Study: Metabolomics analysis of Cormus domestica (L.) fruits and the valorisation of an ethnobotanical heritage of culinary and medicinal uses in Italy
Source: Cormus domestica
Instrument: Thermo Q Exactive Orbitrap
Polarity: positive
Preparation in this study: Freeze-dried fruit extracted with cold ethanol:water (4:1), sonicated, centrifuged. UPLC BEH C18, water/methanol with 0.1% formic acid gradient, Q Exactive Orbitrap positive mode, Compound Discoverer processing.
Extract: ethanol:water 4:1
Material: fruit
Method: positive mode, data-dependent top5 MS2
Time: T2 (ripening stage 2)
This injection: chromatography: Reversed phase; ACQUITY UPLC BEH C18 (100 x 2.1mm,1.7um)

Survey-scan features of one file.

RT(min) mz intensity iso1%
0.73 291.951 1.3e6 -
0.73 284.170 1.2e6 -
0.73 302.087 1.2e6 -
0.74 338.181 3.4e6 15
0.74 332.134 1.1e6 -
0.74 222.112 8.3e5 -
0.74 204.134 6.9e5 -
0.75 317.084 2.4e6 -
0.75 265.023 1.3e6 -
0.75 390.137 1.1e6 -
0.75 139.075 1.1e6 -
0.75 280.995 1.0e6 -
0.75 249.045 6.3e5 -
0.77 157.047 5.9e6 6
0.77 308.019 1.3e6 -
0.77 309.027 1.2e6 -
0.77 293.055 1.1e6 -
0.77 187.008 8.4e5 -
0.77 470.108 6.4e5 -
0.77 418.131 6.4e5 -
0.77 279.987 6.0e5 -
0.77 236.061 6.0e5 -
0.78 132.958 1.7e6 -
0.78 173.029 1.5e6 -
0.78 84.960 1.3e6 -
0.78 150.969 1.2e6 -
0.78 149.953 1.1e6 -
0.78 140.952 1.0e6 -
0.78 184.985 8.3e5 -
0.79 139.039 1.8e6 -
0.79 523.200 9.7e5 -
0.79 172.992 7.3e5 -
0.79 143.959 7.2e5 -
0.79 157.086 6.9e5 -
0.79 290.093 6.0e5 -
0.81 134.996 1.1e6 -
0.81 214.059 1.1e6 -
0.81 119.019 9.7e5 -
0.81 120.981 8.7e5 -
0.81 164.984 8.1e5 -
0.81 317.021 7.2e5 -
0.82 158.963 8.7e5 -
0.83 141.958 2.2e6 -
0.83 136.076 1.9e6 -
0.83 393.137 1.5e6 -
0.83 99.080 1.4e6 -
0.83 172.977 1.2e6 -
0.83 113.964 8.7e5 -
0.83 198.037 8.5e5 -
0.86 228.075 1.2e6 -
0.86 161.969 7.0e5 -
0.87 170.045 3.7e6 8
0.87 159.013 2.1e6 -
0.87 142.050 1.5e6 -
0.87 117.091 1.3e6 -
0.87 151.950 7.8e5 -
0.87 81.070 6.1e5 -
0.88 188.055 5.3e6 8
0.88 210.037 4.7e6 -
0.88 180.102 4.2e6 13
0.88 157.083 1.9e6 -
0.88 198.073 1.1e6 -
0.88 135.101 9.9e5 -
0.88 111.023 7.9e5 -
0.88 138.091 7.1e5 -
0.88 379.121 6.5e5 -
0.90 273.094 1.6e6 -
0.91 163.976 3.6e6 -
0.91 257.063 1.4e6 -
0.91 149.002 9.5e5 -
0.91 132.065 9.0e5 -
0.91 263.110 8.5e5 -
0.92 166.071 2.6e6 -
0.92 149.961 1.4e6 -
0.92 153.055 9.2e5 -
0.92 154.047 6.2e5 -
0.94 85.065 4.3e6 -
0.94 149.081 2.6e6 -
0.94 149.044 2.5e6 -
0.94 116.986 1.9e6 -
0.94 102.970 1.9e6 -
0.94 169.013 1.3e6 -
0.94 159.969 8.6e5 -
0.94 125.039 8.2e5 -
0.94 307.011 6.6e5 -
0.95 407.116 1.0e6 -
0.95 127.044 6.6e5 -
0.96 333.116 1.2e6 -
0.99 169.062 1.9e6 -
0.99 147.049 1.4e6 -
0.99 147.033 7.7e5 -
1.00 301.089 4.2e6 10
1.00 205.102 2.1e6 -
1.00 251.107 1.9e6 -
1.00 214.096 1.5e6 -
1.00 181.143 1.0e6 -
1.00 352.082 9.9e5 -
1.00 285.064 9.0e5 -
1.00 124.966 8.6e5 -
1.01 119.054 7.0e6 -
1.01 280.060 6.8e6 -
1.01 198.994 6.2e6 -
1.01 235.063 6.1e6 8
1.01 281.069 5.4e6 10
1.01 110.049 5.0e6 -
1.01 315.128 4.8e6 13
1.01 200.991 3.6e6 14
1.01 234.055 3.3e6 -
1.01 289.062 2.9e6 13
1.01 257.086 2.0e6 -
1.01 168.088 1.5e6 -
1.01 147.094 1.5e6 -
1.01 350.066 1.4e6 -
1.01 217.107 1.3e6 -
1.01 139.033 8.5e5 -
1.01 165.070 8.0e5 -
1.01 271.039 7.8e5 -
1.01 279.034 7.5e5 -
1.01 271.066 6.9e5 -
1.01 156.054 6.7e5 -
1.01 119.556 6.1e5 -
1.03 206.102 5.7e6 8
1.03 203.091 3.8e6 11
1.03 213.088 3.3e6 22
1.03 190.029 2.9e6 -
1.03 197.995 2.2e6 -
1.03 171.065 2.1e6 -
1.03 243.057 1.4e6 -
1.03 163.069 9.9e5 -
1.03 101.044 9.4e5 -
1.03 168.054 8.9e5 -
1.03 245.054 7.9e5 -
1.03 151.054 7.4e5 -
1.03 171.008 6.5e5 -
1.03 128.059 6.2e5 -
1.04 199.993 9.2e5 -
1.04 146.041 7.5e5 -
1.04 232.003 7.3e5 -
1.04 154.084 6.5e5 -
1.04 193.008 6.4e5 -
1.04 129.022 6.3e5 -
1.05 155.046 2.6e6 -
1.05 249.118 2.5e6 13
1.05 200.080 1.9e6 -
1.05 117.057 1.8e6 -
1.05 126.062 1.7e6 -
1.05 252.144 1.6e6 -
1.05 245.042 1.6e6 -
1.05 284.134 1.5e6 -
1.05 324.050 1.1e6 -
1.05 424.218 1.0e6 -
1.05 312.165 1.0e6 -
1.05 292.024 9.2e5 -
1.05 201.109 7.6e5 -
1.05 293.032 7.3e5 -
1.05 223.112 6.6e5 -
1.05 140.034 6.5e5 -
1.07 193.038 1.6e6 -
1.07 191.075 1.1e6 -
1.07 290.045 6.6e5 -
1.07 207.054 6.3e5 -
1.08 138.044 1.3e6 -
1.08 183.078 1.2e6 -
1.08 204.008 7.7e5 -
1.09 331.079 5.1e6 12
1.09 191.000 4.8e6 6
1.09 234.133 2.8e6 11
1.09 221.042 2.2e6 -
1.09 365.106 2.0e6 -
1.09 159.050 1.3e6 -
1.09 207.044 1.3e6 -
1.09 199.044 1.2e6 -
1.09 189.992 6.1e5 -
1.10 222.018 1.2e6 -
1.10 208.003 9.2e5 -
1.12 152.070 2.3e6 -
1.12 567.226 1.6e6 25
1.12 294.155 1.5e6 -
1.13 607.221 3.9e6 26
1.13 293.123 3.3e6 14
1.13 310.150 8.2e5 -
1.14 139.039 1.2e6 -
1.14 124.076 1.1e6 -
1.16 224.113 5.0e6 10
1.16 143.070 1.4e6 -
1.16 130.965 6.0e5 -
1.17 152.071 3.2e6 -
1.18 246.990 7.9e5 -
1.18 245.982 7.8e5 -
1.20 164.092 1.1e6 -
1.20 231.017 1.0e6 -
1.21 399.126 1.1e6 -
1.22 333.079 1.2e6 -
1.24 212.053 1.3e6 -
1.25 185.078 7.8e5 -
1.25 190.071 7.5e5 -
1.26 130.050 2.1e6 -
1.28 313.089 8.9e5 -
1.28 130.058 7.8e5 -
1.29 241.068 6.9e5 -
